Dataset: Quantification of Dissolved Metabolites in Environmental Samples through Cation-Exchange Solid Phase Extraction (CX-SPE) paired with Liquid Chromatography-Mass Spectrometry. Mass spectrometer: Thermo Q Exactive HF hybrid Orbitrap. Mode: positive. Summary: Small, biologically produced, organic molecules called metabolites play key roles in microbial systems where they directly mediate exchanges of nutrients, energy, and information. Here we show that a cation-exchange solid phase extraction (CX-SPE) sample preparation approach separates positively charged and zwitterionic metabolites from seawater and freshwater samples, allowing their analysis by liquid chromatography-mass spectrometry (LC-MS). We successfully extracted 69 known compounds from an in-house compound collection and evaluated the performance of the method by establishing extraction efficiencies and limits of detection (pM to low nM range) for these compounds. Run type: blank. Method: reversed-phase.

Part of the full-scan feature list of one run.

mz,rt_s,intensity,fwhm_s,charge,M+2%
215.090,44,6.0e5,145,-,-
184.003,45,3.1e6,7,-,-
160.987,45,1.5e6,6,-,-
199.975,45,7.9e5,6,-,-
154.990,45,9.7e5,2,-,-
114.092,45,6.0e5,5,-,-
204.033,46,2.1e6,4,1,5
187.006,46,1.1e6,4,1,6
129.102,46,6.1e5,3,-,-
181.011,46,2.5e8,5,1,-
180.008,46,4.5e6,5,-,-
361.016,46,2.0e6,3,1,-
158.003,46,8.7e5,3,-,-
235.100,46,6.7e5,2,-,-
104.107,47,2.4e7,2,1,-
152.071,47,6.4e5,7,-,-
154.990,47,1.9e6,8,1,5
116.107,47,1.0e6,4,-,-
206.085,47,7.3e5,3,-,-
130.008,47,6.4e5,8,-,-
167.013,47,2.9e6,8,-,-
102.034,47,2.4e6,8,-,-
110.020,47,1.7e6,8,-,-
143.040,47,1.6e6,5,1,61
120.024,47,1.5e6,8,-,-
139.018,47,7.4e5,8,-,-
202.993,47,6.4e5,2,-,-
201.033,47,1.2e6,5,-,-
188.062,47,8.1e5,8,-,-
127.073,48,7.8e5,3,-,-
118.123,48,6.9e5,3,-,-
112.062,48,1.0e6,2,-,-
100.040,48,6.1e5,7,-,-
375.038,48,9.7e5,3,1,-
353.056,49,4.0e7,3,1,1
141.047,49,1.3e6,3,-,-
237.031,49,1.2e6,3,-,-
352.059,49,1.1e6,3,-,-
225.523,49,6.7e5,4,2,-
176.001,49,6.7e5,2,-,-
124.040,50,9.7e5,5,-,-
96.045,50,1.2e6,3,1,-
158.118,50,6.5e5,7,1,-
202.017,51,6.6e5,2,-,-
158.961,51,1.0e6,7,-,-
125.986,52,3.2e6,9,-,-
143.997,52,1.8e6,8,-,-
235.100,52,6.7e5,3,1,-
205.089,53,2.2e6,3,1,5
259.148,53,7.9e5,5,-,-
95.050,53,6.1e6,177,1,-
141.959,53,8.6e5,8,-,-
159.969,53,7.7e5,8,-,-
146.092,54,2.8e6,2,1,-
230.048,54,3.2e7,2,1,4
153.074,54,2.4e7,1,1,2
171.084,54,2.2e7,2,1,-
116.071,54,1.1e7,2,1,-
138.055,54,3.0e6,2,1,-
154.077,54,1.9e6,1,-,-
172.088,54,1.7e6,1,-,-
132.102,54,1.3e6,2,-,-
195.027,54,1.2e6,2,-,-
459.089,54,9.0e5,1,-,-
274.038,54,8.7e5,2,1,-
194.118,54,1.4e7,2,1,-
268.154,54,6.6e6,2,1,-
166.086,54,6.4e6,2,1,-
284.186,54,5.7e6,2,1,-
100.113,54,2.2e6,2,1,-
216.033,54,1.6e6,2,-,-
98.097,54,1.1e6,2,-,-
222.079,54,8.5e5,2,-,-
204.033,54,8.4e5,2,-,-
182.081,54,6.6e5,2,-,-
118.123,54,6.4e5,2,-,-
96.045,55,3.5e7,2,1,-
224.128,55,4.3e6,2,1,-
124.040,55,3.8e6,2,1,-
252.160,55,1.5e6,2,1,-
158.154,55,1.5e6,2,-,-
196.097,55,9.1e5,2,-,-
229.089,55,6.5e5,3,-,-
202.017,55,4.8e7,2,1,4
117.041,55,1.7e7,1,1,-
238.075,55,2.0e6,2,-,-
403.027,55,1.7e6,1,-,-
482.000,55,1.7e6,2,1,9
219.044,55,1.2e6,2,-,-
139.050,55,1.1e6,2,-,-
208.097,55,1.1e6,3,1,-
215.037,55,1.1e6,2,-,-
420.053,55,1.1e6,1,-,-
243.044,55,1.0e6,2,-,-
563.026,55,8.4e5,2,-,-
298.165,55,8.4e5,2,1,-
340.028,55,8.0e5,2,-,-
458.984,55,6.8e5,2,-,-
232.064,55,6.7e5,2,-,-
144.102,55,1.7e7,2,1,-
